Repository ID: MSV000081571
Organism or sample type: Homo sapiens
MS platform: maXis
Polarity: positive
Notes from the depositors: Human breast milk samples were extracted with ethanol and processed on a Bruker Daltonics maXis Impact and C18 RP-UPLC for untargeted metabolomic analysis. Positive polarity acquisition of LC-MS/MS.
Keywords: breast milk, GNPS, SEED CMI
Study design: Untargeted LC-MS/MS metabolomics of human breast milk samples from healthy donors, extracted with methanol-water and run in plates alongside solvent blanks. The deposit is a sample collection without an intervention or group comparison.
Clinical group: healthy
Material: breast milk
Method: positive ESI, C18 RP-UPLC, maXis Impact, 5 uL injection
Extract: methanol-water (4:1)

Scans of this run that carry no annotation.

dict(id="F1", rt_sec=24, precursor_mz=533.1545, mz=[182.033, 191.038, 200.044, 263.061, 272.064, 281.069, 321.046, 344.084, 353.094, 362.097], intensity=[15, 40, 15, 28, 42, 16, 16, 16, 41, 100])

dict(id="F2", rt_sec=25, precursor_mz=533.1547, mz=[182.034, 191.040, 200.046, 263.059, 272.065, 279.038, 281.071, 321.050, 353.091, 362.096], intensity=[13, 34, 29, 30, 34, 11, 22, 15, 37, 100])

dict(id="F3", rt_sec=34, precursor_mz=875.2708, mz=[200.039, 281.070, 353.090, 362.096, 363.108, 365.101, 376.952, 533.157, 533.658], intensity=[2, 3, 4, 100, 6, 5, 2, 13, 4])

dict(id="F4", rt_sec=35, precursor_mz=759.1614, mz=[261.024, 279.042, 321.047, 417.049, 435.057, 437.057, 483.103, 484.101, 603.141, 604.159], intensity=[24, 42, 64, 47, 38, 22, 100, 26, 45, 23])

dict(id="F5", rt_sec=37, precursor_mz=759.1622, mz=[261.027, 279.039, 321.047, 417.046, 419.044, 435.063, 437.050, 483.102, 484.106, 603.144], intensity=[23, 71, 100, 46, 19, 38, 21, 98, 19, 53])

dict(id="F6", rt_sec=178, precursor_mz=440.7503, mz=[110.072, 120.079, 171.114, 181.094, 226.122, 235.121, 280.165, 422.236, 438.244, 439.248], intensity=[100, 11, 12, 13, 23, 27, 11, 9, 13, 9])

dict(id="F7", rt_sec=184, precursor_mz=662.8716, mz=[169.133, 197.128, 200.103, 201.087, 218.112, 233.128, 261.125, 325.188, 414.233, 662.872], intensity=[77, 70, 53, 54, 45, 80, 34, 29, 47, 100])

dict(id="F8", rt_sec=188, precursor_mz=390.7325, mz=[101.070, 116.072, 198.123, 200.137, 226.118, 243.144, 257.126, 339.202, 354.177, 356.230], intensity=[15, 43, 34, 19, 100, 24, 18, 26, 63, 19])

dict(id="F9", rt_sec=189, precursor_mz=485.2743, mz=[110.071, 120.080, 157.100, 167.079, 173.130, 203.151, 226.153, 235.119, 393.468, 413.917], intensity=[100, 15, 20, 15, 18, 11, 13, 26, 10, 11])

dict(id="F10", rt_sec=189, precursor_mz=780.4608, mz=[453.249, 467.255, 538.331, 552.311, 566.324, 567.331, 637.400, 665.399, 666.401, 780.460], intensity=[41, 26, 26, 38, 42, 20, 21, 79, 26, 100])

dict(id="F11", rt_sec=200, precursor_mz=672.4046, mz=[198.124, 226.118, 226.152, 227.120, 257.125, 258.117, 355.162, 372.188, 373.192, 648.443], intensity=[22, 70, 16, 13, 16, 12, 33, 100, 21, 16])

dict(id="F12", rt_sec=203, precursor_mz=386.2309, mz=[140.080, 155.086, 181.117, 197.102, 198.107, 214.129, 285.204, 286.204, 313.201, 356.240], intensity=[15, 11, 11, 94, 15, 100, 31, 13, 33, 21])
